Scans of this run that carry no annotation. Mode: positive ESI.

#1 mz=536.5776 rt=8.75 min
<peaks>
128.0916 [12]
132.9836 [16]
140.0673 [12]
182.0285 [13]
208.1752 [10]
220.1419 [11]
249.9888 [11]
262.2552 [15]
280.2596 [11]
282.2725 [11]
283.2861 [12]
284.2981 [15]
286.2953 [15]
327.3423 [11]
385.1891 [12]
421.0491 [13]
462.5489 [13]
501.3814 [11]
504.5065 [12]
518.5651 [15]
522.5178 [14]
536.5734 [100]
</peaks>

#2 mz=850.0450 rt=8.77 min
<peaks>
101.0740 [12]
184.0742 [100]
189.1149 [12]
204.0883 [23]
231.0813 [15]
239.2415 [16]
275.2209 [11]
366.1323 [13]
468.2096 [12]
575.5066 [12]
583.3622 [12]
662.6155 [13]
663.6231 [13]
666.4933 [14]
760.5759 [14]
761.5958 [13]
781.5527 [13]
782.5747 [38]
783.5551 [11]
808.0018 [37]
808.9978 [19]
846.7184 [21]
</peaks>

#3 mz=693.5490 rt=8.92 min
<peaks>
109.0976 [14]
166.0668 [15]
184.0741 [100]
230.8971 [13]
293.3070 [14]
322.0162 [14]
326.3051 [15]
326.3279 [17]
328.2854 [16]
340.3175 [13]
374.1928 [13]
384.2653 [17]
509.3943 [15]
534.5477 [19]
549.4918 [16]
550.4475 [14]
550.5187 [72]
551.5167 [46]
552.5271 [59]
553.5353 [39]
691.2657 [15]
691.5427 [14]
</peaks>

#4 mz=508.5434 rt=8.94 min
<peaks>
54.9576 [10]
226.8343 [8]
254.2786 [8]
255.0844 [10]
256.2668 [9]
269.3006 [6]
271.0749 [9]
271.3237 [12]
282.3336 [10]
284.2870 [11]
285.1027 [7]
285.3007 [9]
293.2083 [12]
297.2832 [10]
318.1540 [9]
340.3595 [7]
369.2680 [8]
424.5114 [9]
503.8239 [10]
505.3823 [9]
506.5565 [8]
508.5449 [100]
</peaks>

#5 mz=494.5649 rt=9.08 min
<peaks>
85.1009 [16]
96.0889 [8]
102.0900 [11]
119.0855 [13]
155.0112 [9]
166.0667 [13]
184.0753 [10]
233.0922 [8]
242.2828 [9]
267.1356 [14]
270.2866 [13]
270.3225 [10]
272.1198 [11]
280.1400 [8]
287.1402 [9]
290.1629 [11]
298.3535 [9]
340.3630 [10]
385.2556 [9]
396.3292 [9]
426.0772 [10]
494.5681 [100]
</peaks>

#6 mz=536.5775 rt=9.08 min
<peaks>
98.9847 [14]
134.9973 [9]
175.1669 [9]
203.2259 [9]
227.1906 [10]
254.2690 [8]
264.2644 [8]
266.2814 [8]
281.2823 [10]
283.2561 [8]
284.2954 [16]
285.2993 [12]
286.2617 [10]
296.1703 [13]
299.3157 [8]
300.2932 [11]
317.1158 [13]
326.9936 [8]
352.3901 [9]
521.5844 [8]
534.8195 [8]
536.5769 [100]
</peaks>

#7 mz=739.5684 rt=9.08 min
<peaks>
79.0578 [5]
86.0975 [6]
146.9823 [11]
164.0085 [7]
184.0750 [100]
184.1171 [6]
185.0781 [18]
186.0793 [11]
310.3160 [5]
556.5067 [6]
558.4808 [15]
559.4838 [8]
560.4686 [5]
575.4955 [6]
599.4968 [9]
601.5197 [9]
603.5325 [12]
682.4764 [21]
683.4934 [9]
697.4749 [5]
736.5682 [6]
739.5688 [7]
</peaks>

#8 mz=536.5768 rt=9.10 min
<peaks>
151.1475 [7]
184.0646 [8]
214.9526 [7]
218.9230 [8]
251.1218 [6]
256.2588 [7]
264.2695 [9]
266.2884 [6]
280.2666 [9]
281.2992 [10]
282.1800 [7]
282.2728 [16]
284.2927 [22]
302.3050 [8]
340.3599 [8]
350.1809 [6]
370.3537 [11]
428.8888 [7]
493.4327 [6]
519.3036 [8]
522.5445 [7]
536.5749 [100]
</peaks>

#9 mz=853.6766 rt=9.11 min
<peaks>
121.1115 [14]
125.0703 [16]
184.0748 [100]
204.0914 [28]
215.1304 [15]
377.2022 [13]
579.5226 [21]
613.1409 [13]
646.6395 [13]
651.5013 [14]
665.6216 [15]
673.6360 [16]
782.5618 [20]
792.5828 [13]
793.5988 [15]
795.6041 [20]
807.9917 [27]
849.7100 [17]
850.6600 [21]
850.7244 [13]
851.6718 [14]
853.6672 [45]
</peaks>

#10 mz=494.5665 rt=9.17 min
<peaks>
140.0627 [9]
153.0614 [12]
160.0863 [11]
184.0780 [13]
192.1368 [11]
235.1423 [10]
238.1207 [9]
245.1131 [7]
256.3146 [9]
258.2820 [9]
269.3039 [11]
278.8573 [11]
312.3164 [8]
343.0714 [10]
365.1692 [9]
366.3592 [8]
376.1990 [8]
398.3661 [12]
408.4232 [8]
478.5335 [8]
490.9850 [8]
494.5648 [100]
</peaks>

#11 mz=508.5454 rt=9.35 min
<peaks>
88.0771 [5]
114.0931 [4]
143.1044 [4]
151.9917 [4]
155.0136 [4]
184.8933 [5]
228.2404 [4]
254.2847 [4]
256.2648 [10]
266.2751 [4]
270.3224 [4]
284.2979 [11]
285.2966 [7]
365.3854 [4]
426.4752 [4]
427.9995 [4]
435.4133 [4]
492.5497 [4]
500.0113 [4]
505.4356 [4]
506.0123 [4]
508.5435 [100]
</peaks>

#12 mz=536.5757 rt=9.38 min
<peaks>
103.0826 [6]
124.9991 [5]
126.0257 [6]
145.1305 [5]
151.0424 [5]
164.0059 [7]
177.9880 [5]
252.2633 [5]
256.2718 [5]
264.2635 [8]
265.2674 [6]
266.2882 [5]
282.2823 [14]
284.2987 [8]
284.3293 [6]
285.2977 [11]
302.3152 [9]
341.3613 [5]
437.8268 [5]
482.5423 [5]
492.5409 [7]
536.5770 [100]
</peaks>

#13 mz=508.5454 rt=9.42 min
<peaks>
88.0734 [3]
97.1029 [2]
102.0900 [2]
171.9640 [2]
177.1166 [3]
184.0726 [3]
215.1711 [4]
221.0337 [2]
251.7301 [3]
256.2624 [5]
256.2941 [2]
257.2630 [4]
271.3105 [2]
281.9629 [3]
283.3197 [3]
284.2948 [5]
284.8274 [2]
285.2993 [2]
313.3289 [3]
361.9473 [2]
505.3358 [2]
508.5454 [100]
</peaks>

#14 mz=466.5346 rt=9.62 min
<peaks>
191.1790 [9]
199.9210 [18]
239.1462 [12]
242.2812 [15]
265.0764 [10]
273.1209 [7]
275.9832 [6]
286.7631 [14]
298.9581 [6]
307.0724 [9]
307.1664 [9]
319.1510 [8]
360.3003 [16]
376.1719 [9]
449.1757 [9]
451.1454 [10]
463.7512 [6]
464.5135 [15]
466.5318 [100]
</peaks>

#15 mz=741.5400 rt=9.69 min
<peaks>
160.8039 [6]
164.0076 [7]
164.0391 [6]
184.0742 [59]
185.0768 [7]
526.3580 [5]
599.5029 [10]
600.5140 [13]
601.5182 [7]
602.5747 [6]
603.5326 [100]
604.5325 [26]
605.5435 [6]
666.4767 [9]
667.4823 [6]
683.4873 [6]
703.5746 [10]
704.5808 [6]
725.5553 [15]
726.5552 [13]
739.5340 [6]
741.5363 [9]
</peaks>

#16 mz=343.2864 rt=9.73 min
<peaks>
82.0641 [15]
124.9990 [14]
130.1222 [14]
149.1306 [13]
163.0805 [13]
184.0745 [100]
184.8933 [17]
185.0745 [18]
195.2074 [14]
208.2068 [14]
217.1438 [14]
229.1273 [14]
256.2540 [12]
264.2719 [78]
264.3228 [12]
265.2730 [17]
273.1077 [13]
282.1457 [17]
284.1501 [12]
327.0799 [15]
329.1287 [13]
341.3973 [25]
</peaks>

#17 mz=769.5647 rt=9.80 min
<peaks>
86.0996 [7]
125.0014 [8]
146.9848 [8]
153.9169 [8]
184.0737 [100]
185.0739 [10]
186.0712 [9]
625.5167 [11]
627.5336 [24]
628.5338 [22]
629.5492 [8]
631.5598 [11]
709.5125 [10]
710.5056 [12]
721.4914 [7]
725.5079 [9]
758.5747 [11]
759.5757 [16]
760.6016 [14]
761.5814 [9]
766.5369 [11]
767.5480 [10]
</peaks>

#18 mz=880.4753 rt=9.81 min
<peaks>
130.0407 [19]
136.1127 [17]
184.0753 [35]
226.0357 [15]
266.0031 [15]
284.0062 [20]
286.1308 [16]
294.0158 [15]
305.9811 [100]
306.0320 [15]
324.0314 [16]
377.1367 [16]
576.6126 [17]
603.5454 [20]
625.2401 [16]
626.5281 [17]
755.5976 [15]
759.6082 [15]
795.5701 [17]
810.5897 [24]
812.6272 [17]
880.4788 [34]
</peaks>

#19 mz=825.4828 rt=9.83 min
<peaks>
123.0444 [7]
138.0562 [12]
155.1401 [9]
164.0162 [7]
165.1102 [7]
184.0747 [100]
185.0763 [10]
255.1766 [7]
305.9829 [41]
306.9794 [8]
521.5441 [7]
540.4617 [7]
562.3625 [7]
597.4893 [7]
666.4991 [7]
681.6155 [7]
687.6214 [16]
763.5746 [8]
766.5798 [10]
766.6868 [9]
767.5824 [8]
782.5621 [8]
</peaks>

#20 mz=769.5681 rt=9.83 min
<peaks>
104.1126 [9]
120.9651 [13]
123.1172 [8]
146.9901 [9]
147.1179 [8]
160.9275 [8]
164.0105 [10]
184.0745 [100]
195.0133 [8]
361.2748 [8]
607.8464 [8]
627.5369 [31]
628.5378 [19]
629.5347 [21]
631.5654 [10]
710.5115 [10]
721.4716 [10]
754.6036 [8]
758.5757 [14]
759.5690 [22]
760.5754 [11]
766.5615 [11]
</peaks>

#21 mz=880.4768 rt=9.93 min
<peaks>
95.0842 [13]
97.0618 [11]
133.0800 [13]
146.9800 [12]
184.0724 [31]
212.1145 [12]
266.9877 [12]
267.2624 [14]
283.9961 [20]
303.9905 [12]
305.9823 [100]
306.9843 [17]
322.0127 [13]
575.5245 [12]
605.5594 [16]
701.5634 [12]
762.5692 [14]
808.5745 [13]
817.6097 [16]
878.4495 [12]
878.5112 [12]
880.4688 [33]
</peaks>

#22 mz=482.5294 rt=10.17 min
<peaks>
89.0743 [12]
114.0571 [14]
225.1071 [10]
226.2603 [11]
227.2566 [11]
228.2856 [11]
245.2406 [14]
248.1161 [12]
254.2826 [13]
257.2659 [10]
258.2761 [13]
268.3000 [13]
270.2735 [13]
271.2450 [13]
284.2943 [11]
286.3134 [15]
305.0762 [12]
324.3682 [16]
338.2137 [11]
464.5126 [17]
480.5489 [81]
482.5305 [100]
</peaks>

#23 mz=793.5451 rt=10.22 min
<peaks>
86.0965 [15]
111.1188 [9]
146.9864 [10]
184.0740 [100]
184.0999 [9]
185.0797 [15]
186.0794 [8]
195.0019 [10]
267.2716 [8]
334.1532 [8]
341.3011 [11]
542.4808 [11]
605.5541 [23]
606.5590 [18]
651.5413 [9]
666.4795 [22]
721.4804 [8]
725.5527 [15]
726.5596 [13]
736.5039 [11]
737.5395 [9]
790.6163 [17]
</peaks>

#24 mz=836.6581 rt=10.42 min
<peaks>
146.9826 [11]
166.0593 [11]
184.0777 [43]
186.0886 [12]
205.1066 [11]
214.1462 [13]
290.1430 [13]
475.2955 [12]
576.5319 [11]
660.3656 [11]
669.2223 [12]
671.6185 [11]
722.4761 [11]
774.5486 [11]
780.5469 [20]
781.5738 [15]
782.5398 [21]
832.5925 [22]
832.6339 [11]
834.5970 [22]
834.6666 [12]
836.6555 [100]
</peaks>

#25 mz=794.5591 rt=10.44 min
<peaks>
85.1028 [13]
86.0960 [14]
95.0920 [13]
123.1194 [13]
146.9815 [25]
175.0382 [13]
184.0744 [100]
184.8909 [15]
185.0738 [13]
256.2353 [14]
341.3030 [14]
605.5620 [13]
606.5555 [32]
649.5233 [14]
652.5588 [13]
655.5636 [18]
666.4745 [21]
721.4674 [15]
725.5645 [24]
747.4925 [14]
790.5369 [19]
791.5361 [16]
</peaks>

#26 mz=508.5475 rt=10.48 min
<peaks>
95.0861 [6]
105.1312 [6]
121.8807 [6]
129.0701 [6]
133.0823 [6]
184.0242 [5]
197.1259 [6]
207.1098 [7]
254.2867 [5]
256.2615 [14]
273.2394 [7]
282.3206 [5]
284.2954 [9]
285.2988 [5]
286.3090 [7]
286.3427 [8]
310.3453 [6]
317.7712 [5]
371.8396 [6]
499.2836 [5]
505.5059 [6]
508.5463 [100]
</peaks>

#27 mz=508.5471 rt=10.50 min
<peaks>
117.9580 [6]
139.9098 [6]
153.1040 [5]
176.0652 [6]
184.0753 [8]
215.9680 [6]
230.1697 [6]
239.1494 [5]
251.1344 [7]
255.2876 [5]
256.2658 [18]
282.2835 [7]
284.2915 [12]
285.2869 [6]
286.3190 [6]
296.8379 [7]
297.1702 [7]
305.1700 [7]
382.3311 [6]
481.5037 [6]
504.0024 [6]
508.5442 [100]
</peaks>

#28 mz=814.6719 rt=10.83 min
<peaks>
60.9763 [9]
127.0050 [8]
127.9859 [9]
139.0762 [9]
146.9812 [20]
175.0379 [8]
184.0741 [100]
184.9798 [8]
185.0790 [14]
207.9995 [19]
233.0132 [8]
264.2679 [24]
267.2687 [9]
309.2498 [9]
463.2375 [8]
464.2178 [8]
616.6011 [15]
616.6454 [13]
617.5923 [10]
634.6051 [9]
810.5898 [13]
812.5082 [10]
</peaks>

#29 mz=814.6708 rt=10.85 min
<peaks>
120.9625 [8]
127.0342 [7]
146.9840 [11]
158.9689 [7]
184.0737 [100]
185.1503 [7]
207.2185 [9]
207.9982 [25]
255.1638 [8]
264.2693 [18]
615.4975 [8]
617.5964 [14]
627.4736 [7]
628.5264 [10]
629.5522 [15]
635.6164 [8]
675.5272 [9]
752.5180 [8]
810.6068 [8]
811.6121 [12]
812.5208 [9]
812.6325 [9]
</peaks>

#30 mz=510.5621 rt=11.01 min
<peaks>
97.1009 [13]
104.0029 [13]
133.0822 [12]
151.0765 [15]
228.1323 [16]
250.8161 [13]
254.2819 [21]
255.2874 [13]
256.2621 [21]
256.2980 [19]
257.2764 [14]
258.2782 [12]
283.2586 [13]
284.3310 [12]
306.2194 [11]
324.1062 [12]
361.1911 [15]
464.5090 [18]
465.5078 [16]
508.1385 [15]
508.5815 [100]
510.5559 [61]
</peaks>

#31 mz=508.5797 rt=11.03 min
<peaks>
90.9773 [7]
100.0753 [7]
109.1059 [8]
118.0853 [8]
135.0039 [10]
136.0406 [7]
162.0514 [6]
184.8959 [7]
202.2040 [7]
211.1224 [7]
254.2789 [13]
256.2635 [10]
282.2814 [7]
282.3214 [9]
312.3406 [7]
361.1759 [7]
464.5155 [11]
479.2986 [7]
491.0197 [8]
492.5238 [7]
501.7953 [7]
508.5832 [100]
</peaks>

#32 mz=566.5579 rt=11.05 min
<peaks>
135.0017 [17]
214.2536 [15]
231.1781 [18]
236.2426 [18]
252.2691 [29]
253.2735 [18]
260.2889 [15]
264.2693 [100]
265.2722 [69]
281.1357 [18]
281.2884 [27]
282.2822 [99]
283.2819 [25]
299.3066 [31]
300.2999 [15]
309.3321 [15]
310.3135 [33]
327.3386 [17]
492.5366 [16]
521.6209 [20]
531.5240 [15]
548.5370 [16]
</peaks>

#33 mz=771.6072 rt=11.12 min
<peaks>
87.1097 [17]
119.0920 [14]
120.9628 [23]
135.1056 [17]
149.1306 [17]
155.1771 [14]
164.0126 [29]
184.0747 [100]
185.0754 [23]
195.1009 [19]
330.2729 [14]
332.2919 [14]
341.2971 [14]
627.5368 [28]
628.5433 [40]
631.5724 [23]
639.5112 [14]
643.5177 [14]
711.4969 [16]
768.5400 [20]
769.5911 [16]
771.6112 [86]
</peaks>

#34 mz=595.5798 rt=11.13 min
<peaks>
80.9508 [9]
91.0533 [10]
113.1291 [10]
124.0873 [9]
134.0886 [9]
177.1086 [12]
247.2424 [9]
252.2738 [9]
264.2702 [100]
265.2725 [14]
269.9697 [9]
282.2832 [12]
282.3241 [12]
299.1231 [9]
309.2709 [9]
311.3159 [8]
332.3028 [9]
337.2493 [10]
338.3087 [10]
483.4379 [13]
492.5459 [33]
592.5010 [11]
</peaks>

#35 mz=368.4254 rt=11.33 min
<peaks>
85.1008 [8]
95.0879 [11]
104.0069 [7]
111.0915 [12]
148.0857 [9]
149.0624 [10]
176.0728 [10]
177.0686 [6]
193.9926 [13]
194.1006 [10]
200.1175 [10]
213.1171 [8]
230.1753 [9]
247.2116 [7]
272.1489 [10]
303.1552 [8]
324.3257 [18]
324.3886 [10]
325.3385 [7]
354.1681 [11]
361.8257 [8]
368.4246 [100]
</peaks>

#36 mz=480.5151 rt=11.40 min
<peaks>
109.1039 [5]
110.0925 [4]
130.1250 [4]
133.0755 [3]
176.0653 [5]
195.1077 [4]
217.0064 [4]
226.2535 [4]
228.2341 [4]
229.2750 [3]
242.2930 [4]
254.2843 [11]
256.2657 [20]
256.2955 [5]
257.2638 [4]
285.3009 [4]
295.0836 [4]
312.3392 [4]
326.3515 [4]
381.6708 [4]
460.6617 [4]
480.5135 [100]
</peaks>

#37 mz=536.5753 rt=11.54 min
<peaks>
58.0564 [10]
134.0205 [11]
158.9686 [11]
162.9938 [13]
174.0502 [11]
233.0250 [11]
241.2778 [13]
254.0531 [16]
264.2653 [12]
265.2744 [11]
282.2791 [92]
282.8242 [10]
284.3311 [18]
299.0538 [11]
299.3048 [11]
318.3058 [13]
327.3562 [18]
341.0045 [10]
483.4764 [13]
497.8882 [12]
499.2723 [15]
536.5745 [100]
</peaks>

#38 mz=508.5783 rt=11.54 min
<peaks>
80.9477 [12]
85.1044 [13]
102.0898 [12]
176.0659 [19]
182.1865 [11]
224.8592 [12]
234.0944 [11]
242.8490 [13]
256.2615 [10]
256.3045 [11]
268.3120 [10]
284.2923 [16]
289.7359 [12]
315.1889 [10]
383.2793 [13]
399.2823 [14]
470.3878 [11]
492.5400 [21]
492.5753 [12]
505.3411 [11]
506.8437 [10]
508.5810 [100]
</peaks>

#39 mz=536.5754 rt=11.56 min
<peaks>
70.9635 [11]
111.1187 [10]
154.9665 [10]
162.0510 [9]
166.2075 [10]
189.0819 [10]
197.0307 [10]
256.0437 [10]
264.2687 [22]
268.1792 [9]
268.2981 [17]
281.3059 [9]
282.2821 [31]
282.3173 [21]
283.2861 [10]
285.0418 [9]
287.1534 [9]
295.1513 [9]
299.3103 [12]
326.8818 [9]
493.5511 [9]
536.5800 [100]
</peaks>

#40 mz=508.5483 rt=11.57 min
<peaks>
60.0330 [17]
87.9576 [14]
97.0499 [17]
134.0217 [15]
162.0462 [19]
242.2856 [26]
254.2832 [40]
256.2653 [34]
257.2634 [16]
268.2964 [16]
268.3289 [16]
270.3091 [30]
280.3026 [15]
282.3102 [14]
287.1757 [28]
382.3227 [15]
469.3833 [20]
492.5612 [18]
494.5320 [17]
506.5278 [20]
506.5576 [19]
508.5459 [100]
</peaks>

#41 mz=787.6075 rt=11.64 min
<peaks>
86.0978 [5]
101.0583 [6]
101.1302 [5]
104.1085 [5]
124.9998 [5]
146.0036 [5]
146.9801 [6]
160.1668 [5]
164.0101 [11]
177.9934 [5]
181.0858 [4]
184.0738 [100]
185.0778 [5]
229.9497 [5]
317.9590 [5]
601.5159 [6]
645.5379 [6]
649.4783 [4]
650.5151 [5]
711.5449 [4]
726.5392 [6]
784.5181 [4]
</peaks>

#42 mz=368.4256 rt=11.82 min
<peaks>
90.9735 [13]
116.0549 [9]
123.1236 [10]
134.0194 [8]
147.0116 [10]
161.0181 [10]
163.0017 [10]
176.0624 [8]
197.1117 [10]
213.1144 [19]
215.9794 [8]
255.1413 [11]
262.0942 [9]
265.1539 [10]
311.2490 [9]
314.1561 [8]
324.3282 [28]
325.3230 [12]
325.3743 [12]
328.2491 [12]
328.3104 [8]
368.4246 [100]
</peaks>

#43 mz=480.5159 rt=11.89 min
<peaks>
135.0062 [8]
148.0340 [8]
149.1329 [11]
216.9182 [11]
226.2548 [8]
226.9239 [8]
228.2270 [11]
242.2818 [16]
257.2665 [8]
258.2829 [22]
282.3209 [16]
324.3495 [9]
352.3936 [9]
353.0357 [8]
365.7502 [9]
386.0829 [11]
398.2109 [10]
399.3105 [9]
436.4840 [10]
464.5195 [8]
477.4915 [8]
480.5136 [100]
</peaks>

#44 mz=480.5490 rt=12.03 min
<peaks>
131.0922 [6]
176.0676 [6]
194.0314 [5]
226.2522 [5]
228.2283 [6]
228.2733 [5]
242.2888 [5]
243.2923 [5]
254.2804 [16]
258.2826 [5]
279.0229 [5]
284.3044 [6]
285.2970 [7]
343.1924 [6]
343.2256 [6]
357.1439 [6]
397.1682 [6]
440.1921 [5]
464.5245 [12]
477.6852 [5]
478.3458 [7]
480.5482 [100]
</peaks>

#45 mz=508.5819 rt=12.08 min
<peaks>
104.0109 [12]
122.1637 [11]
136.0428 [11]
162.0513 [12]
162.9940 [14]
165.0255 [11]
172.9767 [12]
176.0728 [20]
184.8877 [21]
190.0206 [11]
195.1211 [12]
211.2321 [12]
248.1634 [20]
254.2510 [12]
254.2850 [25]
284.1765 [11]
284.2949 [16]
287.1890 [12]
426.2203 [18]
469.3399 [11]
494.5761 [11]
508.5817 [100]
</peaks>

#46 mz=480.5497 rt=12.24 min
<peaks>
60.9514 [6]
85.1027 [9]
95.0841 [7]
174.9406 [5]
226.1071 [8]
230.2479 [7]
240.9725 [7]
254.2806 [6]
254.9921 [6]
256.1520 [6]
256.2623 [11]
257.2699 [6]
270.3125 [7]
283.3563 [6]
284.3079 [6]
284.9950 [6]
324.3567 [6]
388.0266 [6]
453.2417 [7]
464.5171 [8]
477.4842 [6]
480.5510 [100]
</peaks>

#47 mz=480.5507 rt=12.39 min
<peaks>
99.1210 [5]
115.0931 [5]
130.9555 [4]
177.0659 [5]
183.8754 [4]
226.2548 [9]
228.2641 [4]
230.2511 [5]
240.2845 [6]
254.2870 [6]
256.2711 [4]
258.2783 [6]
266.1644 [6]
270.2795 [5]
287.3156 [5]
353.1921 [5]
418.3443 [4]
424.1295 [5]
438.4959 [4]
464.5167 [7]
478.4917 [4]
480.5506 [100]
</peaks>

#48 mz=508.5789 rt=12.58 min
<peaks>
79.9315 [11]
124.1557 [9]
125.0700 [8]
167.1878 [7]
178.0089 [7]
190.0480 [10]
198.2266 [7]
238.9738 [7]
253.0845 [7]
255.2522 [9]
270.3188 [9]
271.3133 [8]
282.2898 [8]
283.2858 [8]
286.9882 [8]
339.1277 [7]
359.1159 [7]
381.3131 [7]
426.2120 [8]
464.5031 [13]
506.2800 [8]
508.5823 [100]
</peaks>

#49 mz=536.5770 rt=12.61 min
<peaks>
85.0476 [12]
139.1206 [15]
141.0357 [10]
184.9147 [12]
234.0245 [10]
254.2804 [15]
264.2695 [35]
265.2643 [11]
282.2792 [53]
283.2825 [12]
284.2947 [18]
298.0475 [13]
299.3031 [18]
360.0243 [13]
391.0080 [11]
415.0374 [11]
436.3965 [13]
446.7307 [11]
480.5480 [13]
493.5907 [12]
534.6008 [21]
536.5823 [100]
</peaks>

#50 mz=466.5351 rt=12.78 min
<peaks>
105.0353 [2]
134.0631 [2]
135.0069 [2]
150.9714 [2]
158.9662 [2]
167.0414 [1]
178.0727 [3]
213.2420 [2]
242.2864 [6]
249.1345 [2]
256.2569 [2]
265.1344 [1]
270.3157 [2]
271.3200 [2]
302.8301 [2]
333.7389 [1]
339.1682 [2]
434.1447 [3]
452.8946 [1]
464.4830 [2]
464.9516 [2]
466.5350 [100]
</peaks>

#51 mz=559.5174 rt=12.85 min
<peaks>
158.0276 [12]
158.9610 [13]
167.0747 [12]
178.9942 [14]
222.9762 [12]
226.9531 [11]
234.0304 [12]
278.9163 [12]
281.2851 [14]
282.2861 [10]
325.2698 [10]
367.1577 [15]
416.9062 [11]
442.9737 [10]
488.9773 [10]
493.3343 [13]
497.9457 [10]
556.4931 [14]
556.5800 [21]
557.5065 [19]
557.5840 [11]
559.5190 [100]
</peaks>

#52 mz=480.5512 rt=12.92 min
<peaks>
90.9754 [4]
91.0531 [4]
114.1270 [4]
175.0378 [4]
176.0647 [5]
180.9839 [4]
212.2561 [4]
228.2678 [5]
229.2746 [4]
240.1615 [5]
241.0372 [4]
254.2831 [14]
258.2842 [8]
270.3146 [4]
282.3240 [4]
327.2413 [4]
329.9836 [4]
343.1371 [5]
431.3452 [4]
464.5189 [5]
475.7321 [4]
480.5499 [100]
</peaks>

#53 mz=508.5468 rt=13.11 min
<peaks>
90.9792 [6]
124.0915 [5]
128.0690 [5]
158.9659 [6]
162.0483 [6]
176.0755 [5]
195.9801 [5]
254.2861 [12]
255.2936 [5]
256.2625 [17]
256.3000 [5]
284.2970 [12]
285.2979 [5]
296.2041 [5]
325.3669 [6]
340.3479 [6]
406.1959 [5]
492.5535 [5]
495.0051 [5]
506.2220 [5]
506.5650 [5]
508.5450 [100]
</peaks>

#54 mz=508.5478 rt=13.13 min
<peaks>
86.0958 [8]
88.0751 [7]
89.0611 [9]
101.0701 [6]
177.0688 [7]
216.9269 [7]
222.1638 [6]
242.2900 [6]
254.2402 [6]
256.2633 [13]
284.2925 [10]
285.2869 [8]
310.3517 [7]
325.1196 [6]
340.3459 [6]
409.1943 [7]
410.9816 [8]
417.2517 [7]
490.3150 [6]
505.3191 [9]
506.2803 [6]
508.5467 [100]
</peaks>

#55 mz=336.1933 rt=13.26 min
<peaks>
53.9832 [15]
75.8838 [15]
106.0644 [17]
107.0587 [35]
120.0742 [15]
147.0908 [14]
148.0941 [21]
149.0734 [17]
167.0797 [15]
171.0887 [34]
172.0867 [29]
189.1090 [30]
189.1281 [19]
191.0988 [18]
213.1139 [30]
236.8823 [14]
254.1352 [22]
279.1338 [24]
284.1192 [14]
296.1491 [100]
309.1896 [15]
336.1931 [27]
</peaks>

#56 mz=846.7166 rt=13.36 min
<peaks>
99.0042 [13]
116.9666 [12]
149.1278 [11]
184.0735 [100]
185.0789 [21]
229.1538 [11]
265.2569 [15]
283.9952 [11]
341.3089 [13]
420.0759 [11]
433.3118 [11]
435.0142 [11]
471.1607 [15]
491.1864 [11]
493.1794 [11]
577.5609 [11]
596.9399 [11]
661.6100 [34]
662.6149 [21]
700.8243 [12]
749.5363 [12]
807.9946 [48]
</peaks>

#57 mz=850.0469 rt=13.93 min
<peaks>
210.0516 [9]
247.8616 [13]
287.0382 [13]
323.1504 [10]
335.1850 [9]
343.2542 [12]
500.4722 [11]
519.9269 [9]
533.8986 [10]
569.0027 [11]
583.7540 [12]
643.9353 [9]
661.5633 [11]
670.7780 [10]
675.0425 [11]
675.5023 [9]
724.7745 [13]
735.6791 [12]
747.2137 [9]
806.5829 [9]
808.0023 [100]
809.0036 [10]
</peaks>

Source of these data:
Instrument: maXis
Run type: blank
Dataset: 3D WinCF Tubes
